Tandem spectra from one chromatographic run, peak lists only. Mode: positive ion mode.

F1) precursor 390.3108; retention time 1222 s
peakList <- data.frame(peak_mz = c(373.193, 372.243, 354.307, 352.285, 337.334, 336.290, 334.238, 319.241),
  intensity = c(3.9, 31.6, 39.1, 10.5, 2.6, 100.0, 3.2, 2.5))

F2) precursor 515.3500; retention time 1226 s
peakList <- data.frame(peak_mz = c(498.315, 497.377, 459.279, 445.324, 444.362, 442.282, 441.285, 386.194, 315.173),
  intensity = c(15.2, 8.5, 4.6, 2.3, 5.4, 100.0, 28.8, 4.6, 2.1))

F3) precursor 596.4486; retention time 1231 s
peakList <- data.frame(peak_mz = c(579.439, 578.334, 510.412, 455.381, 415.198, 414.221, 353.337, 338.258, 337.164, 304.246, 293.134, 281.100, 237.062, 140.968),
  intensity = c(8.6, 12.8, 2.5, 2.3, 2.3, 29.6, 2.1, 6.1, 100.0, 2.6, 4.0, 19.4, 6.7, 3.3))

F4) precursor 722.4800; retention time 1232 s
peakList <- data.frame(peak_mz = c(722.474, 705.485, 704.444, 687.576, 686.546, 662.442, 661.548, 364.214, 353.122, 335.228, 309.187, 291.157, 221.089, 177.006),
  intensity = c(6.4, 100.0, 10.4, 2.8, 2.8, 25.3, 2.9, 3.2, 2.4, 5.6, 3.3, 7.8, 2.9, 97.9))

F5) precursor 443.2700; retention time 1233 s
peakList <- data.frame(peak_mz = c(426.285, 425.306, 424.312, 407.288, 397.307, 388.221, 387.222, 386.238, 373.099, 369.198, 368.215, 331.126, 330.154, 329.164, 312.137, 289.267, 288.262, 270.307),
  intensity = c(7.4, 51.3, 12.0, 4.1, 5.4, 9.9, 100.0, 14.6, 4.7, 13.6, 15.2, 5.5, 7.9, 4.4, 4.8, 4.5, 14.0, 4.4))

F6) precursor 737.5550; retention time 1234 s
peakList <- data.frame(peak_mz = c(720.558, 719.520, 707.389, 705.511, 702.578, 701.541, 693.455, 681.545, 677.518, 667.309, 646.283, 639.500, 596.771, 591.453, 552.409, 477.284, 453.160, 263.256),
  intensity = c(83.5, 100.0, 8.2, 6.8, 16.2, 20.3, 11.4, 22.3, 18.5, 6.8, 7.4, 25.3, 8.6, 9.8, 28.4, 11.9, 13.8, 31.8))

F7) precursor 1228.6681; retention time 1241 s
peakList <- data.frame(peak_mz = c(1211.876, 1117.609, 1077.586, 1025.542, 987.512, 893.546, 853.523, 833.465, 793.539, 741.499, 703.470, 609.346, 569.331, 549.306, 419.242, 327.196, 325.272),
  intensity = c(2.4, 100.0, 10.5, 3.0, 93.3, 2.7, 14.6, 92.4, 2.9, 2.2, 29.3, 9.3, 4.3, 34.0, 17.6, 2.3, 2.3))

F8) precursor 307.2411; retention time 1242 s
peakList <- data.frame(peak_mz = c(290.254, 289.243, 251.048, 201.114, 195.092, 145.043),
  intensity = c(2.8, 8.5, 100.0, 34.6, 8.8, 10.0))

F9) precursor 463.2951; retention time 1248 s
peakList <- data.frame(peak_mz = c(445.303, 407.247, 389.240, 351.206, 333.151),
  intensity = c(57.0, 100.0, 67.6, 4.5, 3.2))

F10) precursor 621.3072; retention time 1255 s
peakList <- data.frame(peak_mz = c(603.317, 566.232, 565.266, 415.184),
  intensity = c(4.3, 25.0, 100.0, 2.3))

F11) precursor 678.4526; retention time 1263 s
peakList <- data.frame(peak_mz = c(661.496, 660.402, 618.513, 335.210, 291.183, 233.197, 221.089, 184.035, 177.060),
  intensity = c(70.0, 6.7, 10.3, 2.7, 4.9, 2.2, 2.3, 30.3, 100.0))

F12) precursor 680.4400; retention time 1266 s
peakList <- data.frame(peak_mz = c(680.449, 671.918, 663.456, 662.439, 645.403, 624.302, 495.443, 185.050, 184.012, 178.006, 177.022),
  intensity = c(8.7, 3.0, 16.3, 18.3, 2.9, 2.2, 3.6, 2.2, 100.0, 4.5, 6.2))

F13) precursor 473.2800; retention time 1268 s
peakList <- data.frame(peak_mz = c(455.272, 417.188, 399.197, 389.235, 323.114, 311.110, 163.120, 151.080),
  intensity = c(24.6, 24.8, 7.8, 100.0, 6.0, 27.5, 2.8, 2.2))

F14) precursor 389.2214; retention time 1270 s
peakList <- data.frame(peak_mz = c(372.206, 371.268, 370.373, 361.267, 353.345, 343.316, 333.198, 332.311, 329.253, 319.204, 316.321, 315.213, 314.299, 299.276, 298.298, 269.213, 245.077, 129.043),
  intensity = c(12.2, 75.9, 18.2, 8.4, 14.2, 10.9, 100.0, 80.5, 5.9, 6.2, 5.7, 33.0, 8.8, 8.2, 28.1, 13.1, 5.7, 25.0))

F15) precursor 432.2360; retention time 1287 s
peakList <- data.frame(peak_mz = c(415.177, 414.245, 413.370, 404.296, 403.301, 386.295, 376.259, 375.235, 362.253, 361.227, 344.042, 331.238, 322.855, 320.961, 279.160, 270.314, 172.189, 171.124),
  intensity = c(100.0, 45.8, 16.6, 16.2, 22.3, 7.4, 27.8, 8.0, 9.7, 31.3, 7.6, 10.7, 17.9, 19.4, 18.3, 11.1, 9.9, 14.1))

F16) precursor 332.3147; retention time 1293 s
peakList <- data.frame(peak_mz = c(315.241, 314.250, 313.241, 297.218, 296.294, 290.217, 284.268, 276.117, 275.169, 271.322, 270.250, 269.228, 261.078, 240.247, 122.031, 118.143, 88.121, 74.052),
  intensity = c(36.3, 79.1, 12.3, 4.9, 5.1, 3.7, 72.3, 8.2, 5.1, 4.8, 12.3, 3.3, 7.3, 16.9, 100.0, 4.2, 3.8, 4.9))

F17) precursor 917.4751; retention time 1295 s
peakList <- data.frame(peak_mz = c(900.336, 899.476, 883.092, 873.640, 861.625, 847.550, 832.576, 657.523),
  intensity = c(11.7, 15.1, 7.1, 9.3, 6.2, 100.0, 5.2, 12.2))

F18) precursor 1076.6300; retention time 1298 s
peakList <- data.frame(peak_mz = c(1059.716, 1058.841, 1041.667, 836.582, 835.506, 834.539, 833.536, 551.418, 550.357, 549.416, 266.138, 265.209),
  intensity = c(10.7, 3.9, 3.5, 2.7, 100.0, 47.3, 10.6, 11.3, 23.3, 8.6, 4.0, 5.6))

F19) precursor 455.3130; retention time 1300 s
peakList <- data.frame(peak_mz = c(455.308, 436.340, 399.248, 398.275, 385.306, 343.190, 303.228, 233.153, 221.150, 163.111, 151.072, 111.044, 107.049),
  intensity = c(8.1, 2.1, 19.8, 4.3, 47.0, 2.0, 98.8, 100.0, 6.7, 5.9, 2.9, 2.0, 3.3))

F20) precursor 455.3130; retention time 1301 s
peakList <- data.frame(peak_mz = c(437.319, 399.256, 398.427, 385.309, 303.221, 233.122),
  intensity = c(5.4, 100.0, 3.5, 21.9, 6.4, 15.5))

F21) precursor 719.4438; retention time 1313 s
peakList <- data.frame(peak_mz = c(701.450, 689.223, 656.428, 638.432, 600.355, 590.142, 582.428, 572.274, 544.317, 534.161, 516.223, 488.226, 478.148, 368.112, 366.214, 267.078),
  intensity = c(2.1, 2.8, 9.9, 2.9, 18.5, 4.7, 2.1, 2.7, 100.0, 18.3, 12.8, 17.7, 5.2, 3.3, 3.0, 2.2))

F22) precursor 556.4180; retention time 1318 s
peakList <- data.frame(peak_mz = c(539.433, 538.340, 415.248, 374.194, 304.245, 297.130, 270.243, 241.035, 197.025, 180.999, 169.038),
  intensity = c(10.1, 6.3, 6.3, 10.3, 3.3, 100.0, 25.2, 4.4, 4.2, 2.6, 2.9))

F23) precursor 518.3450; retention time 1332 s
peakList <- data.frame(peak_mz = c(476.754, 472.259, 462.247, 461.265, 447.313, 444.230, 435.348, 406.185, 299.912, 280.262, 271.260, 265.964, 262.252, 261.811, 250.251, 229.998, 175.202, 102.127),
  intensity = c(5.0, 22.8, 14.7, 13.2, 4.2, 7.4, 4.9, 8.0, 4.6, 23.2, 4.6, 4.1, 100.0, 4.9, 8.7, 4.2, 3.9, 4.6))

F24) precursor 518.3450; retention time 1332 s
peakList <- data.frame(peak_mz = c(507.751, 501.294, 500.410, 499.379, 483.371, 482.504, 472.267, 462.315, 461.241, 459.301, 458.379, 445.318, 444.373, 443.275, 429.318, 382.259, 280.296, 262.193),
  intensity = c(14.1, 56.5, 100.0, 11.0, 43.3, 10.9, 25.8, 53.6, 31.4, 9.8, 7.3, 18.5, 8.0, 7.9, 6.3, 6.0, 8.8, 59.8))

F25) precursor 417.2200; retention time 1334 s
peakList <- data.frame(peak_mz = c(399.258, 398.302, 389.250, 381.301, 375.169, 361.167, 347.158, 343.174, 323.142, 311.142, 305.103, 297.118, 129.060, 121.071, 120.038, 119.061),
  intensity = c(26.9, 2.3, 81.3, 2.0, 6.3, 100.0, 7.7, 2.3, 4.0, 7.3, 3.4, 7.1, 19.6, 2.8, 2.1, 3.2))

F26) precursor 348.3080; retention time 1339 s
peakList <- data.frame(peak_mz = c(348.313, 331.261, 312.021, 292.083, 282.256, 232.226, 188.153, 175.147, 173.045, 149.010, 108.894, 90.063),
  intensity = c(100.0, 67.3, 34.3, 47.5, 38.4, 36.6, 36.8, 39.0, 33.2, 38.1, 33.0, 55.2))

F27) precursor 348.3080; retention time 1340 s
peakList <- data.frame(peak_mz = c(331.233, 330.239, 313.282, 304.367, 293.109, 292.161, 291.267, 286.242, 278.238, 260.221, 196.222, 152.027, 151.041, 134.113, 133.013, 107.146, 90.056, 89.059),
  intensity = c(40.3, 61.3, 11.2, 5.9, 6.4, 26.6, 10.6, 36.3, 16.8, 6.9, 4.7, 43.5, 100.0, 7.8, 25.1, 4.3, 6.3, 21.8))

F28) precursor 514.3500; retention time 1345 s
peakList <- data.frame(peak_mz = c(505.615, 497.308, 496.414, 495.439, 479.330, 478.321, 469.246, 468.358, 458.277, 444.332, 443.339, 441.231, 399.323, 385.176, 316.324, 288.244, 271.219, 270.225),
  intensity = c(9.9, 44.8, 16.4, 5.8, 5.1, 2.5, 4.4, 3.7, 6.6, 5.6, 8.9, 100.0, 5.4, 6.6, 2.2, 7.7, 7.1, 20.4))

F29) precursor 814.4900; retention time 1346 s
peakList <- data.frame(peak_mz = c(797.538, 796.705, 754.612, 699.449, 630.243, 629.564, 628.564, 627.554, 573.440, 549.307, 289.151, 183.981),
  intensity = c(59.4, 10.3, 3.9, 2.9, 3.6, 100.0, 6.1, 3.9, 6.5, 45.7, 2.4, 3.1))

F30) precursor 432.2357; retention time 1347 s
peakList <- data.frame(peak_mz = c(415.266, 414.277, 413.354, 386.252, 385.291, 376.241, 362.302, 361.230, 349.304, 329.239, 322.881, 320.891, 317.310, 315.251, 273.174, 173.155, 172.086, 171.081),
  intensity = c(95.0, 65.8, 13.8, 13.9, 21.7, 25.8, 12.7, 24.3, 10.1, 14.8, 19.3, 26.9, 10.4, 14.3, 12.9, 16.2, 74.7, 100.0))

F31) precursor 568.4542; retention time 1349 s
peakList <- data.frame(peak_mz = c(551.402, 550.463, 524.458, 520.470, 386.250, 358.203, 342.230, 340.184, 310.181, 309.177, 298.277, 281.144, 195.075, 167.103, 149.078),
  intensity = c(10.1, 39.0, 4.1, 2.6, 2.3, 100.0, 4.5, 3.1, 2.6, 3.8, 4.7, 36.1, 20.4, 2.0, 2.5))

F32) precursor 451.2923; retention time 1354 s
peakList <- data.frame(peak_mz = c(451.292, 434.315, 433.290, 421.287, 415.316, 395.225, 381.196, 351.194),
  intensity = c(8.3, 2.7, 7.5, 4.1, 100.0, 2.6, 19.4, 10.4))

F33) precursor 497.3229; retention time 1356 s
peakList <- data.frame(peak_mz = c(480.333, 479.355, 478.566, 469.443, 461.250, 459.266, 453.464, 451.285, 442.197, 441.226, 440.373, 423.285, 395.268, 385.143, 381.162, 367.241, 270.326, 184.009),
  intensity = c(16.4, 36.3, 6.2, 3.0, 9.1, 3.8, 7.2, 12.1, 13.0, 100.0, 2.1, 4.2, 3.2, 3.8, 8.5, 2.5, 2.5, 3.4))

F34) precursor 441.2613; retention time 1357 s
peakList <- data.frame(peak_mz = c(424.332, 423.301, 413.297, 405.289, 395.402, 385.225, 367.212, 357.238, 339.242, 335.230, 329.137, 327.143, 315.185, 288.283, 195.115),
  intensity = c(3.4, 39.5, 3.2, 2.2, 2.2, 100.0, 5.4, 3.3, 6.7, 2.8, 7.4, 4.2, 12.7, 4.7, 2.0))

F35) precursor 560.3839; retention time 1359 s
peakList <- data.frame(peak_mz = c(551.482, 543.362, 542.314, 525.389, 516.419, 514.435, 504.192, 490.412, 489.385, 446.410, 445.283, 419.338, 417.172, 343.258, 335.201, 291.248, 243.117, 235.222),
  intensity = c(5.4, 100.0, 43.0, 10.3, 3.8, 4.7, 9.6, 10.2, 5.6, 5.9, 4.1, 9.1, 20.6, 8.7, 3.6, 7.0, 5.5, 4.2))

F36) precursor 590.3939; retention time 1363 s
peakList <- data.frame(peak_mz = c(573.411, 572.431, 560.279, 555.416, 534.393, 530.471, 449.355, 447.157, 381.316, 380.361, 177.053, 132.077),
  intensity = c(100.0, 12.5, 3.9, 3.7, 3.0, 3.3, 3.4, 3.7, 3.6, 4.6, 19.7, 27.7))

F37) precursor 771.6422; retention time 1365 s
peakList <- data.frame(peak_mz = c(755.560, 754.599, 753.526, 736.548, 735.702, 727.708, 715.519, 711.628, 710.868, 673.568, 630.587, 599.613, 586.523, 459.309, 433.299, 364.266, 184.097),
  intensity = c(3.4, 100.0, 23.8, 3.2, 3.2, 2.8, 2.3, 3.7, 2.0, 8.1, 4.4, 4.0, 8.4, 5.4, 5.0, 2.6, 6.9))

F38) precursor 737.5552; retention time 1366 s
peakList <- data.frame(peak_mz = c(729.317, 720.400, 719.499, 707.660, 702.476, 701.600, 691.426, 681.406, 677.540, 640.557, 639.571, 627.338, 616.877, 601.620, 552.463, 475.382, 263.179, 183.948),
  intensity = c(14.2, 52.6, 100.0, 10.0, 14.4, 14.4, 10.6, 21.0, 10.2, 8.6, 39.2, 50.5, 9.8, 8.7, 19.3, 9.0, 20.9, 16.3))

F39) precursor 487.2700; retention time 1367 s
peakList <- data.frame(peak_mz = c(451.293, 421.283, 415.316, 387.181, 381.215, 351.204, 315.228),
  intensity = c(100.0, 2.2, 15.3, 2.0, 13.0, 18.7, 3.0))

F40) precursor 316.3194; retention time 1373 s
peakList <- data.frame(peak_mz = c(316.323, 299.277, 298.311, 297.344, 287.349, 284.261, 270.237, 266.283, 256.190, 255.276, 254.195, 242.297, 174.209, 173.118, 160.152, 159.082, 106.072, 88.116),
  intensity = c(100.0, 1.1, 6.1, 2.0, 1.1, 1.6, 10.6, 1.3, 9.3, 3.3, 1.8, 1.3, 5.6, 4.9, 3.0, 3.3, 6.4, 1.1))

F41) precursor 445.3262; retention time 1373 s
peakList <- data.frame(peak_mz = c(428.915, 427.312, 415.315, 389.234, 346.244, 345.237, 333.055, 288.258),
  intensity = c(10.4, 19.8, 11.7, 13.2, 4.9, 100.0, 2.5, 2.2))

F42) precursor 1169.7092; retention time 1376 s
peakList <- data.frame(peak_mz = c(1152.660, 1151.676, 1135.011, 1109.543, 1083.795, 1082.752, 1068.872, 989.666, 902.500, 878.727, 860.659, 844.646, 807.538, 716.678, 698.656, 536.489, 518.661, 302.294),
  intensity = c(2.7, 100.0, 2.4, 3.4, 5.7, 7.3, 2.5, 3.9, 2.4, 7.9, 15.7, 3.0, 2.5, 22.3, 32.5, 19.3, 9.9, 6.5))

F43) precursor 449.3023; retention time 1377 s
peakList <- data.frame(peak_mz = c(432.323, 431.320, 421.361, 419.269, 413.330, 407.237, 405.385, 393.215, 392.278, 391.336, 379.205, 351.266, 343.264, 337.164, 299.242, 239.125, 177.143, 133.017),
  intensity = c(22.5, 42.9, 16.1, 26.2, 44.9, 9.5, 7.4, 100.0, 10.1, 6.6, 17.5, 7.1, 12.9, 7.3, 16.1, 40.6, 6.6, 14.2))

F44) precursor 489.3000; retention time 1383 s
peakList <- data.frame(peak_mz = c(453.290, 451.292, 433.243, 418.992, 415.315, 415.238, 400.983, 389.178, 383.212, 381.215, 377.185, 353.201, 351.204, 345.240, 321.123, 315.227, 298.307, 149.044),
  intensity = c(100.0, 81.5, 5.2, 7.1, 35.9, 3.1, 9.9, 4.2, 11.7, 11.1, 12.5, 14.4, 14.3, 2.9, 3.5, 5.8, 3.3, 4.4))

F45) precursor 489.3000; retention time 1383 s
peakList <- data.frame(peak_mz = c(480.537, 472.360, 471.359, 453.313, 451.296, 446.400, 443.389, 433.235, 429.258, 416.306, 415.306, 401.993, 401.043),
  intensity = c(3.2, 6.4, 22.4, 100.0, 94.3, 2.4, 2.8, 42.6, 3.6, 2.4, 6.2, 2.5, 14.6))

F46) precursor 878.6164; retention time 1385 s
peakList <- data.frame(peak_mz = c(861.578, 860.635, 843.592, 842.642, 819.680, 818.666, 791.515, 737.628, 693.573, 619.465, 618.577, 604.481, 597.552, 594.348, 577.328, 536.536, 451.440, 283.064),
  intensity = c(24.5, 100.0, 6.6, 5.9, 6.0, 4.1, 15.5, 3.4, 8.3, 63.3, 4.8, 3.4, 3.9, 3.7, 3.4, 24.7, 4.1, 8.5))

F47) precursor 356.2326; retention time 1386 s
peakList <- data.frame(peak_mz = c(339.232, 338.276, 328.234, 326.286, 312.258, 310.244, 300.142, 299.146, 284.343, 268.086, 249.234, 193.074, 192.076, 180.077, 177.066, 164.069, 132.007, 95.080),
  intensity = c(3.9, 44.2, 21.1, 3.8, 2.7, 41.9, 100.0, 8.5, 3.9, 2.3, 5.3, 6.9, 31.5, 58.0, 7.0, 5.9, 5.4, 2.7))

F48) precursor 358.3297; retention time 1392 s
peakList <- data.frame(peak_mz = c(358.333, 341.274, 340.265, 302.169, 301.256, 299.256, 298.297, 284.310, 272.275, 270.238, 266.278, 87.058),
  intensity = c(100.0, 3.3, 14.6, 7.8, 2.4, 2.2, 94.2, 3.6, 30.9, 4.3, 2.6, 8.3))

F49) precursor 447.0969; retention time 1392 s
peakList <- data.frame(peak_mz = c(428.319, 416.318, 391.238, 390.225, 386.308, 347.244, 346.241, 345.238, 335.175, 321.160, 265.097, 247.205, 191.106, 167.084, 163.111, 135.080, 119.085, 105.069),
  intensity = c(5.5, 7.2, 100.0, 3.7, 2.8, 5.7, 59.4, 17.3, 13.9, 22.7, 8.6, 4.2, 2.1, 5.1, 2.4, 9.0, 4.8, 2.6))

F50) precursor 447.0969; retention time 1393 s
peakList <- data.frame(peak_mz = c(431.148, 430.341, 429.330, 428.379, 416.282, 411.304, 401.294, 391.269, 390.291, 373.286, 346.264, 345.250, 321.179, 311.167, 305.308, 249.111, 247.180, 167.043),
  intensity = c(8.8, 3.9, 23.1, 8.4, 2.3, 3.4, 3.1, 100.0, 4.5, 3.2, 13.9, 3.9, 3.8, 2.0, 4.9, 2.1, 2.3, 4.2))

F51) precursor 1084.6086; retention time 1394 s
peakList <- data.frame(peak_mz = c(1084.612, 1067.740, 1066.717, 1054.942, 1049.649, 969.623, 966.169, 909.562, 857.504, 819.464, 779.586, 777.514, 741.530, 597.522, 573.626, 535.394, 493.353, 289.135),
  intensity = c(8.1, 8.7, 20.6, 7.2, 7.3, 11.0, 3.9, 13.1, 38.4, 100.0, 8.5, 9.1, 5.5, 7.8, 8.3, 27.1, 6.5, 17.1))

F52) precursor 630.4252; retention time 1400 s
peakList <- data.frame(peak_mz = c(614.031, 613.392, 612.477, 595.420, 574.323, 557.336, 459.280, 403.210, 347.149, 345.301, 343.266, 342.322, 341.278, 172.067, 155.019),
  intensity = c(2.4, 37.8, 7.0, 2.1, 10.1, 4.1, 100.0, 47.3, 9.4, 3.9, 3.1, 6.2, 8.0, 29.1, 6.3))

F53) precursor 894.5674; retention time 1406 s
peakList <- data.frame(peak_mz = c(876.640, 859.590, 821.384, 803.512, 765.383, 747.432, 709.404, 708.745, 691.389, 653.267, 635.421, 599.458, 597.238, 543.281, 527.310, 487.248),
  intensity = c(2.8, 6.6, 6.1, 10.0, 90.9, 27.0, 100.0, 14.5, 13.3, 53.4, 3.0, 2.2, 9.5, 5.0, 2.4, 2.0))

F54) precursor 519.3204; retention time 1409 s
peakList <- data.frame(peak_mz = c(519.320, 464.264, 463.260, 441.291, 408.201, 407.197, 403.240, 389.187, 385.229, 351.135, 348.180, 347.177, 333.125, 329.166, 291.114, 264.268, 151.112),
  intensity = c(3.8, 8.5, 42.9, 4.6, 15.7, 100.0, 3.1, 4.6, 4.4, 12.4, 3.1, 22.0, 2.9, 3.4, 7.1, 5.2, 2.3))

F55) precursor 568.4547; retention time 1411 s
peakList <- data.frame(peak_mz = c(551.532, 550.474, 524.473, 520.478, 512.270, 358.198, 281.146, 253.160, 195.087, 167.092, 151.113, 149.084, 139.015),
  intensity = c(3.5, 10.4, 3.9, 8.5, 6.2, 36.8, 100.0, 2.1, 63.4, 5.9, 3.7, 6.6, 3.5))

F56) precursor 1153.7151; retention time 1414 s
peakList <- data.frame(peak_mz = c(1135.877, 1118.590, 1110.550, 1107.753, 1097.584, 1050.889, 1020.442, 992.733, 888.581, 865.700, 862.876, 846.672, 845.525, 840.684, 699.549, 682.907, 538.609, 519.630),
  intensity = c(100.0, 23.0, 19.3, 13.9, 16.3, 13.4, 18.4, 12.9, 19.7, 31.9, 14.7, 38.8, 18.2, 17.7, 15.2, 18.7, 17.3, 15.8))

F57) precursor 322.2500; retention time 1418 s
peakList <- data.frame(peak_mz = c(322.248, 242.247, 212.236, 102.091),
  intensity = c(19.4, 61.6, 100.0, 5.1))

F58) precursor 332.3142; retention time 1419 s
peakList <- data.frame(peak_mz = c(315.261, 314.298, 313.331, 297.237, 296.262, 290.282, 288.307, 284.281, 276.240, 270.241, 262.169, 261.159, 240.265, 177.155, 122.043, 118.099, 86.070, 74.056),
  intensity = c(19.9, 90.0, 11.4, 9.7, 7.9, 4.9, 6.3, 88.2, 11.8, 5.6, 5.8, 7.1, 6.2, 4.1, 100.0, 4.8, 4.2, 6.4))

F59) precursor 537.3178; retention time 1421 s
peakList <- data.frame(peak_mz = c(521.915, 520.915, 416.035, 300.060, 299.061, 282.277, 282.049, 281.051, 277.178, 270.278, 269.098, 268.090, 265.270, 264.267, 252.268, 184.072, 149.044, 104.107),
  intensity = c(11.0, 17.7, 5.7, 11.5, 11.0, 6.0, 6.3, 6.0, 8.6, 6.6, 100.0, 32.9, 7.1, 22.3, 7.3, 6.6, 7.2, 22.0))

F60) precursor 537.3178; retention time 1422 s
peakList <- data.frame(peak_mz = c(521.090, 520.296, 519.530, 518.472, 506.609, 504.101, 501.363, 481.271, 455.217, 439.322, 289.186, 282.186, 280.957, 277.130, 272.223, 270.212, 269.068, 191.039),
  intensity = c(11.0, 100.0, 90.2, 50.5, 8.2, 27.0, 11.8, 10.4, 8.0, 9.7, 16.2, 9.7, 8.1, 8.7, 6.3, 20.3, 83.8, 25.1))

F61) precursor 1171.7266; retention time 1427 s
peakList <- data.frame(peak_mz = c(1155.015, 1153.939, 1136.799, 1135.247, 1132.261, 1101.939, 1079.737, 1064.655, 1040.693, 1038.573, 975.620, 880.711, 851.660, 824.689, 718.695, 556.581, 538.604, 385.461),
  intensity = c(22.8, 76.9, 6.6, 10.8, 6.4, 6.1, 7.2, 5.6, 7.6, 7.7, 8.9, 30.9, 5.9, 5.8, 36.2, 100.0, 20.9, 9.1))

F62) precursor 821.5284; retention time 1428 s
peakList <- data.frame(peak_mz = c(821.518, 649.517, 483.252, 385.272, 367.260, 339.288, 311.236, 293.225, 269.227, 223.147, 219.173, 213.160, 185.075, 184.073, 183.100, 129.054, 109.100, 95.085),
  intensity = c(5.1, 5.1, 4.3, 24.3, 4.3, 100.0, 20.3, 11.9, 6.1, 3.9, 18.8, 3.6, 3.8, 36.6, 4.1, 3.3, 3.9, 3.9))

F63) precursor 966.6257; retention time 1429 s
peakList <- data.frame(peak_mz = c(949.668, 948.662, 931.641, 910.545, 895.266, 893.513, 881.525, 875.595, 837.476, 819.490, 781.553, 770.500, 763.310, 725.399, 724.758, 671.360, 655.355, 599.457),
  intensity = c(19.3, 17.7, 37.0, 4.9, 5.6, 99.4, 6.4, 55.7, 100.0, 32.9, 9.9, 5.2, 3.6, 6.1, 4.1, 4.2, 5.1, 3.9))

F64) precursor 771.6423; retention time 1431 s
peakList <- data.frame(peak_mz = c(771.652, 754.569, 753.528, 673.620, 637.492, 630.586, 577.662, 461.254, 460.316, 459.366, 434.340, 433.289, 432.251, 431.372, 244.140, 228.176, 195.215, 184.072),
  intensity = c(38.5, 88.9, 100.0, 17.1, 11.1, 11.1, 12.4, 31.7, 20.2, 40.8, 14.1, 22.8, 28.7, 11.4, 33.9, 21.0, 18.0, 29.5))

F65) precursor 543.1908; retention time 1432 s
peakList <- data.frame(peak_mz = c(534.563, 525.979, 524.469, 508.362, 507.330, 496.340, 487.273, 486.329, 482.404, 481.369, 471.652, 340.005, 288.240, 283.184, 270.242, 169.092),
  intensity = c(3.6, 100.0, 9.5, 6.4, 5.1, 3.8, 16.2, 9.6, 6.3, 3.0, 3.4, 6.7, 3.7, 7.0, 3.0, 6.5))

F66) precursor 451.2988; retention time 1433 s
peakList <- data.frame(peak_mz = c(434.274, 433.323, 432.381, 423.323, 421.292, 416.266, 415.301, 414.317, 413.286, 395.226, 394.275, 381.205, 369.170, 352.167, 351.185, 339.173, 296.311, 233.098),
  intensity = c(4.4, 30.1, 4.1, 3.0, 10.0, 6.1, 100.0, 4.1, 8.6, 23.5, 9.3, 39.7, 9.1, 4.3, 62.5, 4.0, 2.8, 3.7))

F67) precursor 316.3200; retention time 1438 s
peakList <- data.frame(peak_mz = c(316.316, 299.273, 298.279, 297.281, 296.281, 270.187, 260.131, 106.053),
  intensity = c(100.0, 1.4, 66.2, 59.0, 4.7, 9.2, 1.7, 6.3))

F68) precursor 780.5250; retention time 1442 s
peakList <- data.frame(peak_mz = c(772.292, 763.488, 762.485, 745.578, 744.594, 721.533, 682.619, 674.588, 639.620, 595.544, 509.539, 420.409, 392.308, 389.356, 339.211, 255.230, 227.155, 184.003),
  intensity = c(7.6, 71.2, 100.0, 17.6, 10.0, 9.5, 7.6, 19.9, 18.4, 17.6, 10.3, 9.4, 13.1, 9.5, 10.0, 32.7, 27.4, 26.3))

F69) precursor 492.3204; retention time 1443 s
peakList <- data.frame(peak_mz = c(483.534, 475.302, 474.354, 449.280, 436.223, 435.161, 418.280, 338.299, 320.286, 227.148, 211.181, 210.115),
  intensity = c(2.9, 54.1, 100.0, 3.1, 18.0, 3.5, 2.6, 29.3, 3.9, 2.5, 2.5, 7.4))

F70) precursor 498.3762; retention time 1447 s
peakList <- data.frame(peak_mz = c(498.376, 481.376, 480.379, 479.432, 463.329, 462.302, 454.362, 442.261, 441.305, 425.324, 316.271, 299.237, 298.275, 288.139, 270.203),
  intensity = c(98.8, 17.4, 100.0, 5.3, 2.3, 2.2, 2.3, 14.9, 6.9, 2.9, 3.5, 3.3, 51.1, 8.2, 5.5))

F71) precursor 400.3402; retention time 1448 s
peakList <- data.frame(peak_mz = c(400.344, 383.261, 382.310, 372.321, 364.242, 354.273, 344.191, 311.331, 300.130, 299.133, 288.253, 284.136, 283.228, 270.921, 270.231, 218.072, 157.049),
  intensity = c(100.0, 4.1, 27.4, 5.9, 1.6, 2.4, 4.7, 1.4, 4.5, 1.8, 3.0, 1.2, 46.2, 1.4, 31.2, 3.4, 3.0))

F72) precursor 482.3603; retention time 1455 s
peakList <- data.frame(peak_mz = c(465.341, 464.438, 426.296, 409.270, 341.290, 259.133),
  intensity = c(100.0, 21.5, 5.1, 11.8, 2.3, 7.2))

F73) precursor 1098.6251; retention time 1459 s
peakList <- data.frame(peak_mz = c(1081.741, 1081.072, 983.667, 965.619, 909.449, 857.487, 833.482, 793.581, 777.411, 759.545, 741.518, 609.410, 573.333, 549.329, 493.319, 289.191),
  intensity = c(6.5, 2.8, 8.5, 3.6, 6.8, 34.3, 100.0, 7.8, 4.2, 2.1, 3.8, 2.8, 8.0, 33.1, 3.1, 12.6))

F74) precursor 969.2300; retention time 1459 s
peakList <- data.frame(peak_mz = c(952.135, 613.176, 612.213, 595.803, 595.188, 594.202, 567.292, 341.015, 339.951),
  intensity = c(12.6, 13.6, 6.8, 3.6, 100.0, 39.5, 2.0, 2.5, 8.1))

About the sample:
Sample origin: Homo sapiens
MS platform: LTQ Orbitrap Velos
Preparation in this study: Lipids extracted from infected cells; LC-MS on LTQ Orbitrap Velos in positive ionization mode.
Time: 36 h post-infection
Treatment: icSARS-CoV delta ORF6 mutant infection
Material: cells
Method: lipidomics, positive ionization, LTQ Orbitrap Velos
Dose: MOI 5
Strain: 2B4
Study: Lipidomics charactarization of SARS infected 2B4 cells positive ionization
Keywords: proteomics
Repository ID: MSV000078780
